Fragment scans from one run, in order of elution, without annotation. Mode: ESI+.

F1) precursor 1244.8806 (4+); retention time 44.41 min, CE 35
strong (>30%): 1479.8993
medium (5-30%): 1474.3497 1977.8464 1976.1151 1589.1061 1517.4640 1473.6692 1192.1451
weak (<5%): 1992.5997 1925.0724

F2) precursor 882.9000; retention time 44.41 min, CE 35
strong (>30%): 852.0051 849.6066
medium (5-30%): 858.5474 867.4771 852.8658 855.5092 829.3160 839.6758 853.8568 870.3314

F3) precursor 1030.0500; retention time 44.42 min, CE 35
strong (>30%): 993.8342
medium (5-30%): 811.4730 829.4429 990.7893 900.5363 994.7606 969.6138 1010.4346 1007.0850
weak (<5%): 967.2689

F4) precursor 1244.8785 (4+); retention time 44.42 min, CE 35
strong (>30%): 1479.6785
medium (5-30%): 1474.0101 1589.0991 1517.2977 1192.1180
weak (<5%): 1915.3060 1954.4843 1583.3762 541.3250 1511.6617

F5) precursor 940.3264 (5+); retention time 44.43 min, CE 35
strong (>30%): 1141.8845 1125.4093 900.4858
medium (5-30%): 1981.9742 1943.7889 1179.5454 1212.7229 856.5600 1204.0278 1986.3171

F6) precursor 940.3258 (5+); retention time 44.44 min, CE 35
strong (>30%): 1141.9913 1125.5164
medium (5-30%): 900.5917 1212.8911 1991.5546 1179.6085 856.7814 638.5228 884.9556 1212.2493

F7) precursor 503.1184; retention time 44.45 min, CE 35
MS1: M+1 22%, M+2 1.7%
strong (>30%): 256.0817 255.0816

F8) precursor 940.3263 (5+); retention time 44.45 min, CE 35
strong (>30%): 1141.8494 1125.3810
medium (5-30%): 900.4978 1212.7013 1985.5582 1978.6285 856.7133 1983.0199 1965.6979 1179.4669

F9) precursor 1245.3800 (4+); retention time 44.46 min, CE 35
strong (>30%): 1479.7478
medium (5-30%): 1474.3103 1923.7494 1517.4689 1588.9915
weak (<5%): 1996.8580 1989.1859 1905.5782 1473.6212 1912.8112

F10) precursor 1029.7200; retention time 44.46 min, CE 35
strong (>30%): 993.5583
medium (5-30%): 990.7223 1016.4746 989.7067 900.6531 1011.2502 996.4285

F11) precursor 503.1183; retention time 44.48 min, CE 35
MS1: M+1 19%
strong (>30%): 255.0587 256.0577

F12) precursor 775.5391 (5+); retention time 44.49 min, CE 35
strong (>30%): 936.9753 923.1075 1992.3992
medium (5-30%): 944.7356 749.7111 815.6392 952.2432 811.4852 901.5749 927.3414

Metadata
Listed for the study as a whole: food metagenome, blank sample
Instrument: LTQ-FT (Thermo Fisher Scientific)
Run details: food: Tofu; organism: food metagenome
Data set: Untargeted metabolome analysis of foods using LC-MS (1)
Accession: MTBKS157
